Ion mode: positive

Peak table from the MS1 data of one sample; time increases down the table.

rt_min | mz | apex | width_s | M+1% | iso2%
15.16 | 100.960 | 2.5e1 | 8 | - | -
15.16 | 632.593 | 1.6e1 | 6 | - | -
15.16 | 637.649 | 1.4e1 | 5 | - | -
15.17 | 158.961 | 2.6e1 | 7 | - | -
15.17 | 167.994 | 2.5e1 | 3 | - | -
15.17 | 484.486 | 1.8e1 | 6 | - | -
15.18 | 245.881 | 4.5e1 | 7 | - | -
15.18 | 578.558 | 2.9e1 | 4 | - | -
15.18 | 580.575 | 2.8e1 | 4 | - | -
15.18 | 522.504 | 2.6e1 | 5 | - | -
15.18 | 496.477 | 2.5e1 | 5 | - | -
15.18 | 146.980 | 2.5e1 | 6 | - | -
15.18 | 167.988 | 2.1e1 | 12 | - | -
15.18 | 466.429 | 1.4e1 | 4 | - | -
15.18 | 623.625 | 1.1e1 | 6 | - | -
15.19 | 158.967 | 4.3e1 | 6 | - | -
15.19 | 594.593 | 3.0e1 | 6 | - | -
15.19 | 564.543 | 3.0e1 | 4 | - | -
15.19 | 512.517 | 2.5e1 | 4 | - | -
15.19 | 494.820 | 2.4e1 | 3 | - | -
15.19 | 621.614 | 1.1e1 | 6 | - | -
15.19 | 745.607 | 7.1e0 | 5 | - | -
15.20 | 548.516 | 3.5e1 | 6 | - | -
15.20 | 507.272 | 2.5e1 | 2 | - | -
15.20 | 313.906 | 2.4e1 | 3 | - | -
15.20 | 622.610 | 2.3e1 | 3 | - | -
15.20 | 125.970 | 1.1e1 | 6 | - | -
15.20 | 105.952 | 7.1e0 | 3 | - | -
15.20 | 165.990 | 5.3e1 | 16 | - | -
15.20 | 599.402 | 2.3e1 | 3 | - | -
15.21 | 468.454 | 1.9e1 | 6 | - | -
15.21 | 224.997 | 1.7e1 | 7 | - | -
15.21 | 581.572 | 1.6e1 | 5 | - | -
15.21 | 660.636 | 1.5e1 | 4 | - | -
15.21 | 102.506 | 1.4e1 | 12 | - | -
15.21 | 605.572 | 1.4e1 | 7 | - | -
15.21 | 272.890 | 1.1e1 | 3 | - | -
15.21 | 178.993 | 1.1e1 | 3 | - | -
15.21 | 377.331 | 1.1e1 | 4 | - | -
15.22 | 617.422 | 5.4e1 | 2 | - | -
15.22 | 284.915 | 4.2e1 | 12 | - | -
15.22 | 616.398 | 2.4e1 | 5 | - | -
15.22 | 601.409 | 1.9e1 | 2 | - | -
15.23 | 145.956 | 5.3e1 | 7 | - | -
15.23 | 536.510 | 3.1e1 | 5 | - | -
15.23 | 111.278 | 1.2e1 | 15 | - | -
15.23 | 102.511 | 1.1e1 | 4 | - | -
15.23 | 615.390 | 1.0e1 | 4 | - | -
15.24 | 599.412 | 3.3e1 | 2 | - | -
15.24 | 117.962 | 2.7e1 | 10 | - | -
15.24 | 520.493 | 2.6e1 | 3 | - | -
15.24 | 577.547 | 2.0e1 | 6 | - | -
15.25 | 453.781 | 4.7e1 | 14 | - | -
15.25 | 552.543 | 3.9e1 | 5 | - | -
15.25 | 620.609 | 3.4e1 | 7 | - | -
15.25 | 156.992 | 3.2e1 | 7 | - | -
15.25 | 606.598 | 3.0e1 | 5 | - | -
15.25 | 466.416 | 1.8e1 | 2 | - | -
15.26 | 548.505 | 3.3e1 | 4 | - | -
15.26 | 576.536 | 2.9e1 | 6 | - | -
15.26 | 494.465 | 2.4e1 | 12 | - | -
15.26 | 182.193 | 1.7e1 | 3 | - | -
15.26 | 601.533 | 1.4e1 | 6 | - | -
15.26 | 562.523 | 2.8e1 | 5 | - | -
15.26 | 539.532 | 1.9e1 | 8 | - | -
15.26 | 672.632 | 1.6e1 | 6 | - | -
15.26 | 617.582 | 1.4e1 | 6 | - | -
15.26 | 511.493 | 1.2e1 | 3 | - | -
15.27 | 591.253 | 4.2e1 | 3 | - | -
15.27 | 100.961 | 2.4e1 | 4 | - | -
15.27 | 638.634 | 1.9e1 | 4 | - | -
15.27 | 535.503 | 1.5e1 | 7 | - | -
15.27 | 518.465 | 1.3e1 | 3 | - | -
15.27 | 605.558 | 1.3e1 | 4 | - | -
15.27 | 136.022 | 1.3e1 | 4 | - | -
15.27 | 291.889 | 1.1e1 | 6 | - | -
15.28 | 178.990 | 1.3e1 | 5 | - | -
15.29 | 538.537 | 3.7e1 | 2 | - | -
15.29 | 113.518 | 1.4e1 | 7 | - | -
15.30 | 550.526 | 3.4e1 | 11 | - | -
15.30 | 241.891 | 3.3e1 | 3 | - | -
15.30 | 592.579 | 2.7e1 | 7 | - | -
15.30 | 608.607 | 2.7e1 | 16 | - | -
15.30 | 492.451 | 2.0e1 | 5 | - | -
15.30 | 579.569 | 2.0e1 | 7 | - | -
15.30 | 167.989 | 1.8e1 | 11 | - | -
15.30 | 588.537 | 1.8e1 | 5 | - | -
15.30 | 549.511 | 1.7e1 | 8 | - | -
15.30 | 541.551 | 1.5e1 | 6 | - | -
15.30 | 131.533 | 9.1e0 | 3 | - | -
15.31 | 616.597 | 2.4e1 | 3 | - | -
15.31 | 440.402 | 7.1e0 | 4 | - | -
15.31 | 589.245 | 4.7e1 | 5 | - | -
15.31 | 552.551 | 3.7e1 | 6 | - | -
15.31 | 554.568 | 2.9e1 | 7 | - | -
15.31 | 507.464 | 1.0e1 | 6 | - | -
15.31 | 246.878 | 9.3e0 | 3 | - | -
15.32 | 554.558 | 3.5e1 | 15 | 35 | -
15.32 | 548.517 | 3.2e1 | 6 | - | -
15.32 | 146.985 | 3.0e1 | 6 | - | -
15.32 | 100.963 | 2.2e1 | 4 | - | -
15.32 | 637.659 | 1.3e1 | 8 | - | -
15.32 | 125.974 | 1.3e1 | 15 | - | -
15.32 | 490.420 | 8.1e0 | 4 | - | -
15.32 | 663.470 | 7.1e0 | 4 | - | -
15.33 | 245.879 | 3.6e1 | 6 | - | -
15.33 | 114.019 | 2.1e1 | 5 | - | -
15.34 | 494.804 | 3.0e1 | 8 | - | -
15.34 | 526.536 | 2.9e1 | 5 | - | -
15.34 | 567.563 | 1.8e1 | 5 | - | -
15.34 | 609.615 | 1.7e1 | 4 | - | -
15.34 | 109.520 | 1.2e1 | 14 | - | -
15.34 | 304.896 | 1.1e1 | 7 | - | -
15.35 | 536.519 | 4.4e1 | 8 | - | -
15.35 | 562.531 | 3.7e1 | 5 | - | -
15.35 | 580.581 | 3.6e1 | 3 | - | -
15.35 | 441.322 | 2.9e1 | 4 | - | -
15.35 | 651.671 | 1.2e1 | 4 | - | -
15.35 | 625.649 | 1.1e1 | 3 | - | -
15.35 | 172.985 | 8.9e0 | 3 | - | -
15.36 | 564.536 | 3.8e1 | 9 | - | -
15.36 | 604.578 | 2.9e1 | 4 | - | -
15.36 | 650.657 | 2.6e1 | 6 | - | -
15.36 | 632.608 | 2.4e1 | 8 | - | -
15.37 | 563.519 | 2.4e1 | 4 | - | -
15.37 | 568.572 | 2.2e1 | 5 | - | -
15.37 | 286.901 | 1.7e1 | 4 | - | -
15.37 | 712.662 | 1.0e1 | 5 | - | -
15.37 | 617.419 | 5.4e1 | 3 | - | -
15.37 | 138.976 | 3.7e1 | 6 | - | -
15.37 | 114.016 | 3.5e1 | 32 | - | -
15.37 | 616.589 | 2.0e1 | 4 | - | -
15.37 | 927.237 | 1.6e1 | 5 | - | -
15.37 | 652.675 | 1.3e1 | 5 | - | -
15.37 | 688.652 | 1.2e1 | 7 | - | -
15.38 | 145.958 | 5.2e1 | 9 | - | -
15.38 | 600.418 | 5.0e1 | 3 | 61 | -
15.38 | 510.495 | 3.1e1 | 4 | - | -
15.38 | 608.597 | 2.9e1 | 4 | - | -
15.38 | 539.525 | 1.8e1 | 5 | - | -
15.38 | 105.954 | 1.2e1 | 7 | - | -
15.38 | 422.358 | 1.0e1 | 5 | - | -
15.39 | 122.969 | 9.1e0 | 5 | - | -
15.40 | 165.993 | 5.5e1 | 10 | - | -
15.40 | 622.623 | 2.5e1 | 5 | - | -
15.40 | 140.959 | 2.4e1 | 5 | - | -
15.40 | 136.024 | 1.7e1 | 8 | - | -
15.40 | 586.517 | 1.2e1 | 3 | - | -
15.40 | 663.456 | 9.1e0 | 5 | - | -
15.41 | 284.910 | 3.5e1 | 8 | - | -
15.41 | 508.487 | 3.1e1 | 7 | - | -
15.41 | 146.981 | 2.9e1 | 5 | - | -
15.41 | 646.621 | 2.7e1 | 13 | - | -
15.41 | 163.992 | 2.3e1 | 16 | - | -
15.41 | 558.510 | 1.4e1 | 3 | - | -
15.42 | 101.508 | 4.2e1 | 34 | - | -
15.42 | 102.128 | 1.5e1 | 12 | - | -
15.42 | 142.992 | 4.9e1 | 28 | - | -
15.42 | 590.565 | 4.4e1 | 4 | - | -
15.42 | 567.549 | 2.1e1 | 8 | - | -
15.42 | 621.590 | 1.6e1 | 5 | - | -
15.42 | 112.968 | 1.5e1 | 4 | - | -
15.43 | 564.546 | 5.2e1 | 5 | - | -
15.43 | 524.515 | 3.8e1 | 4 | - | -
15.43 | 594.589 | 3.5e1 | 11 | - | -
15.43 | 560.515 | 3.0e1 | 10 | - | -
15.43 | 633.617 | 1.6e1 | 9 | - | -
15.43 | 101.964 | 1.5e1 | 7 | - | -
15.43 | 178.988 | 1.2e1 | 10 | - | -
15.43 | 124.962 | 1.2e1 | 8 | - | -
15.44 | 453.796 | 4.1e1 | 4 | - | -
15.44 | 540.542 | 3.9e1 | 8 | - | -
15.44 | 602.565 | 3.7e1 | 8 | - | -
15.45 | 534.500 | 3.7e1 | 14 | - | -
15.45 | 686.645 | 1.3e1 | 7 | - | -
15.46 | 241.885 | 3.6e1 | 24 | - | -
15.46 | 582.591 | 2.6e1 | 4 | - | -
15.46 | 185.988 | 2.2e1 | 3 | - | -
15.46 | 635.607 | 2.1e1 | 5 | - | -
15.46 | 549.524 | 1.6e1 | 4 | - | -
15.46 | 521.486 | 1.2e1 | 4 | - | -
15.46 | 105.949 | 9.4e0 | 5 | - | -
15.47 | 590.553 | 4.4e1 | 3 | - | -
15.47 | 510.511 | 4.0e1 | 4 | - | -
15.47 | 606.588 | 3.1e1 | 3 | - | -
15.47 | 158.965 | 2.8e1 | 8 | - | -
15.47 | 532.484 | 2.6e1 | 8 | - | -
15.47 | 182.188 | 1.8e1 | 8 | - | -
15.47 | 112.086 | 1.5e1 | 4 | - | -
15.47 | 149.027 | 1.5e1 | 5 | - | -
15.47 | 287.892 | 1.4e1 | 4 | - | -
15.47 | 497.463 | 1.3e1 | 5 | - | -
15.47 | 102.134 | 1.0e1 | 4 | - | -
15.47 | 630.589 | 3.3e1 | 3 | - | -
15.47 | 534.494 | 2.8e1 | 5 | - | -
15.47 | 140.960 | 2.5e1 | 13 | - | -
15.47 | 484.477 | 2.1e1 | 5 | - | -
15.47 | 563.533 | 1.9e1 | 4 | - | -
15.47 | 676.669 | 1.9e1 | 4 | - | -
15.47 | 258.895 | 1.7e1 | 5 | - | -
15.47 | 103.960 | 1.6e1 | 4 | - | -
15.48 | 591.567 | 2.5e1 | 3 | - | -
15.48 | 244.892 | 1.6e1 | 4 | - | -
15.48 | 640.581 | 1.6e1 | 8 | - | -
15.49 | 551.533 | 2.5e1 | 12 | - | -
15.49 | 652.654 | 2.0e1 | 6 | - | -
15.49 | 927.233 | 1.8e1 | 7 | - | -
15.49 | 619.582 | 1.6e1 | 7 | - | -
15.49 | 679.686 | 9.1e0 | 5 | - | -
15.50 | 526.530 | 4.4e1 | 11 | - | -
15.50 | 562.536 | 4.1e1 | 7 | - | -
15.50 | 592.577 | 4.1e1 | 10 | - | -
15.50 | 101.009 | 3.4e1 | 17 | - | -
15.50 | 579.555 | 2.1e1 | 4 | - | -
15.50 | 605.567 | 2.1e1 | 4 | - | -
15.50 | 714.651 | 1.0e1 | 4 | - | -
15.50 | 456.468 | 9.1e0 | 4 | - | -
15.50 | 188.980 | 8.1e0 | 4 | - | -
15.51 | 634.625 | 3.2e1 | 3 | - | -
15.51 | 603.567 | 1.6e1 | 5 | - | -
15.51 | 759.563 | 1.1e1 | 5 | - | -
15.52 | 453.786 | 3.7e1 | 10 | - | -
15.52 | 618.597 | 3.0e1 | 9 | - | -
15.52 | 638.654 | 1.8e1 | 3 | - | -
15.53 | 101.508 | 2.7e1 | 19 | - | -
15.53 | 286.905 | 2.2e1 | 7 | - | -
15.53 | 101.968 | 1.3e1 | 7 | - | -
15.53 | 167.992 | 1.3e1 | 3 | - | -
15.53 | 636.634 | 3.3e1 | 5 | 45 | -
15.53 | 182.188 | 2.6e1 | 3 | - | -
15.53 | 563.524 | 2.0e1 | 4 | - | -
15.53 | 664.676 | 2.0e1 | 5 | - | -
15.53 | 371.264 | 1.3e1 | 5 | - | -
15.53 | 675.627 | 1.1e1 | 4 | - | -
15.54 | 566.562 | 5.0e1 | 12 | - | -
15.54 | 163.993 | 2.1e1 | 7 | - | -
15.55 | 552.547 | 4.9e1 | 11 | - | -
15.55 | 113.965 | 4.8e1 | 17 | - | -
15.55 | 145.957 | 4.6e1 | 19 | - | -
15.55 | 568.575 | 4.2e1 | 7 | - | -
15.55 | 574.527 | 3.7e1 | 20 | - | -
15.55 | 604.572 | 3.4e1 | 8 | - | -
15.55 | 610.631 | 2.7e1 | 6 | 55 | -
15.55 | 117.963 | 2.4e1 | 6 | - | -
15.55 | 626.561 | 1.9e1 | 8 | - | -
15.55 | 535.501 | 1.8e1 | 5 | - | -
15.55 | 334.313 | 1.5e1 | 4 | - | -
15.56 | 648.641 | 3.2e1 | 5 | - | -
15.56 | 582.598 | 2.9e1 | 8 | - | -
15.56 | 482.467 | 2.3e1 | 6 | - | -
15.56 | 583.593 | 1.8e1 | 5 | - | -
15.56 | 542.572 | 1.4e1 | 5 | - | -
15.56 | 102.507 | 8.8e0 | 10 | - | -
15.57 | 622.622 | 4.1e1 | 7 | - | -
15.57 | 110.519 | 1.6e1 | 14 | - | -
15.57 | 561.519 | 1.4e1 | 4 | - | -
15.57 | 109.518 | 8.4e0 | 4 | - | -
15.58 | 576.545 | 4.7e1 | 13 | - | -
15.58 | 146.984 | 2.9e1 | 11 | - | -
15.58 | 576.557 | 4.2e1 | 5 | - | -
15.58 | 540.538 | 3.9e1 | 4 | - | -
15.58 | 548.510 | 3.4e1 | 5 | - | -
15.58 | 648.651 | 2.9e1 | 5 | - | -
15.58 | 616.564 | 2.6e1 | 5 | - | -
15.58 | 525.526 | 2.4e1 | 8 | - | -
15.58 | 575.523 | 2.1e1 | 4 | - | -
15.58 | 137.965 | 2.0e1 | 8 | - | -
15.58 | 513.522 | 1.3e1 | 11 | - | -
15.58 | 102.129 | 1.1e1 | 5 | - | -
15.59 | 511.488 | 1.4e1 | 5 | - | -
15.59 | 661.654 | 1.1e1 | 4 | - | -
15.60 | 568.566 | 3.5e1 | 4 | - | -
15.60 | 510.506 | 3.1e1 | 6 | - | -
15.60 | 605.597 | 1.8e1 | 5 | - | -
15.60 | 125.970 | 9.1e0 | 9 | - | -
15.61 | 562.529 | 3.9e1 | 8 | - | -
15.61 | 284.913 | 3.0e1 | 4 | - | -
15.61 | 555.561 | 2.2e1 | 5 | - | -
15.61 | 103.957 | 2.1e1 | 10 | - | -
15.61 | 609.614 | 2.1e1 | 8 | - | -
15.61 | 518.465 | 1.7e1 | 7 | - | -
15.61 | 698.676 | 9.1e0 | 10 | - | -
15.62 | 565.553 | 3.1e1 | 8 | - | -
15.62 | 569.577 | 1.8e1 | 5 | - | -
15.62 | 544.495 | 1.6e1 | 4 | - | -
15.62 | 500.522 | 1.2e1 | 5 | - | -
15.63 | 599.404 | 4.8e1 | 6 | - | -
15.63 | 536.514 | 4.5e1 | 18 | - | -
15.63 | 620.621 | 3.9e1 | 3 | - | -
15.63 | 624.643 | 3.2e1 | 4 | - | -
15.63 | 546.494 | 2.5e1 | 5 | - | -
15.64 | 524.514 | 4.7e1 | 6 | - | -
15.64 | 662.654 | 2.3e1 | 7 | - | -
15.64 | 523.495 | 2.3e1 | 9 | - | -
15.64 | 623.626 | 2.0e1 | 16 | - | -
15.64 | 429.409 | 1.8e1 | 6 | - | -
15.64 | 170.096 | 9.1e0 | 6 | - | -
15.64 | 531.370 | 8.1e0 | 4 | - | -
15.64 | 592.577 | 4.6e1 | 4 | - | -
15.64 | 636.647 | 3.4e1 | 4 | - | -
15.64 | 182.194 | 1.8e1 | 4 | - | -
15.64 | 117.961 | 1.7e1 | 4 | - | -
15.64 | 533.476 | 1.6e1 | 3 | - | -
15.64 | 516.458 | 1.4e1 | 4 | - | -
15.65 | 553.546 | 2.9e1 | 11 | - | -
15.65 | 103.961 | 2.3e1 | 6 | - | -
15.65 | 652.664 | 2.1e1 | 6 | - | -
15.65 | 640.571 | 1.2e1 | 4 | - | -
15.65 | 113.520 | 1.0e1 | 3 | - | -
15.66 | 599.415 | 5.3e1 | 4 | - | -
15.66 | 526.533 | 4.4e1 | 5 | - | -
15.66 | 604.580 | 3.6e1 | 6 | - | -
15.66 | 539.529 | 2.2e1 | 6 | - | -
15.66 | 688.668 | 1.9e1 | 4 | - | -
15.67 | 512.513 | 2.9e1 | 5 | - | -
15.67 | 496.484 | 2.3e1 | 5 | - | -
15.67 | 551.529 | 2.1e1 | 3 | - | -
15.67 | 555.571 | 1.9e1 | 4 | - | -
15.67 | 678.656 | 1.6e1 | 7 | - | -
15.67 | 547.500 | 1.4e1 | 3 | - | -
15.68 | 594.584 | 4.5e1 | 8 | - | -
15.68 | 648.634 | 4.1e1 | 7 | - | -
15.68 | 602.553 | 3.3e1 | 2 | - | -
15.68 | 484.490 | 2.2e1 | 6 | - | -
15.68 | 586.527 | 2.1e1 | 3 | - | -
15.68 | 663.438 | 1.8e1 | 5 | - | -
15.68 | 183.964 | 1.1e1 | 6 | - | -
15.69 | 142.994 | 3.2e1 | 7 | - | -
15.69 | 137.969 | 1.6e1 | 3 | - | -
15.69 | 549.518 | 1.6e1 | 3 | - | -
15.69 | 570.480 | 1.4e1 | 6 | - | -
15.69 | 243.882 | 5.1e1 | 4 | - | -
15.69 | 223.993 | 5.0e1 | 10 | - | -
15.69 | 638.632 | 4.0e1 | 4 | - | -
15.69 | 565.539 | 2.5e1 | 8 | - | -
15.69 | 647.632 | 1.7e1 | 5 | - | -
15.69 | 507.464 | 1.6e1 | 9 | - | -
15.70 | 568.576 | 4.7e1 | 7 | 48 | -
15.70 | 660.641 | 2.8e1 | 4 | - | -
15.70 | 668.607 | 1.9e1 | 5 | - | -
15.71 | 676.673 | 2.9e1 | 5 | - | -
15.71 | 100.958 | 2.1e1 | 6 | - | -
15.71 | 537.508 | 1.9e1 | 5 | - | -
15.71 | 183.964 | 1.1e1 | 6 | - | -
15.72 | 554.563 | 5.4e1 | 24 | - | -
15.72 | 531.403 | 5.4e1 | 4 | - | -
15.72 | 548.520 | 4.1e1 | 9 | - | -
15.72 | 165.994 | 3.4e1 | 9 | - | -
15.72 | 182.193 | 2.3e1 | 7 | - | -
15.72 | 715.195 | 1.8e1 | 6 | - | -
15.73 | 592.570 | 4.9e1 | 8 | - | -
15.73 | 582.591 | 3.3e1 | 5 | - | -
15.73 | 140.962 | 2.8e1 | 6 | - | -
15.73 | 112.087 | 1.8e1 | 10 | - | -
15.73 | 495.329 | 1.0e1 | 6 | - | -
15.74 | 576.550 | 4.9e1 | 4 | - | -
15.74 | 524.508 | 4.3e1 | 3 | 54 | -
15.74 | 636.639 | 4.2e1 | 17 | - | -
15.74 | 620.603 | 4.1e1 | 4 | - | -
15.74 | 593.587 | 3.4e1 | 4 | - | -
15.74 | 584.603 | 1.4e1 | 3 | - | -
15.74 | 683.628 | 1.0e1 | 5 | - | -
15.75 | 512.505 | 2.3e1 | 3 | - | -
15.75 | 619.600 | 2.3e1 | 6 | - | -
15.75 | 547.488 | 1.4e1 | 4 | - | -
15.75 | 102.131 | 1.3e1 | 8 | - | -
15.75 | 101.964 | 8.8e0 | 3 | - | -
15.75 | 552.542 | 5.4e1 | 7 | - | -
15.75 | 551.533 | 2.5e1 | 5 | - | -
15.76 | 646.611 | 2.8e1 | 10 | - | -
15.76 | 662.641 | 2.7e1 | 3 | - | -
15.76 | 241.883 | 2.6e1 | 6 | - | -
15.76 | 165.988 | 2.2e1 | 8 | - | -
15.76 | 523.504 | 1.8e1 | 4 | - | -
15.76 | 663.484 | 1.6e1 | 4 | - | -
15.76 | 598.614 | 1.6e1 | 5 | - | -
15.76 | 114.017 | 1.3e1 | 5 | - | -
15.76 | 689.678 | 1.2e1 | 7 | - | -
15.77 | 568.569 | 4.3e1 | 3 | - | -
15.77 | 243.885 | 4.2e1 | 4 | - | -
15.77 | 546.503 | 3.0e1 | 8 | - | -
15.77 | 581.585 | 2.9e1 | 5 | - | -
15.77 | 520.487 | 2.4e1 | 4 | - | -
15.77 | 453.783 | 2.4e1 | 4 | - | -
15.77 | 600.557 | 2.1e1 | 3 | - | -
15.77 | 159.966 | 7.1e0 | 7 | - | -
15.78 | 534.499 | 3.7e1 | 4 | - | -
15.78 | 497.490 | 1.7e1 | 7 | - | -
15.79 | 508.484 | 3.3e1 | 36 | - | -
15.79 | 649.632 | 2.5e1 | 11 | - | -
15.79 | 511.495 | 2.4e1 | 5 | - | -
15.79 | 642.580 | 2.1e1 | 4 | - | -
15.80 | 608.600 | 4.7e1 | 7 | - | -
15.80 | 591.572 | 2.6e1 | 6 | - | -
15.80 | 648.636 | 2.9e1 | 5 | - | -
15.80 | 142.990 | 2.6e1 | 9 | - | -
15.80 | 975.568 | 1.2e1 | 4 | - | -
15.81 | 140.994 | 4.9e1 | 5 | - | -
15.81 | 562.535 | 4.9e1 | 9 | - | -
15.81 | 540.537 | 4.5e1 | 5 | - | -
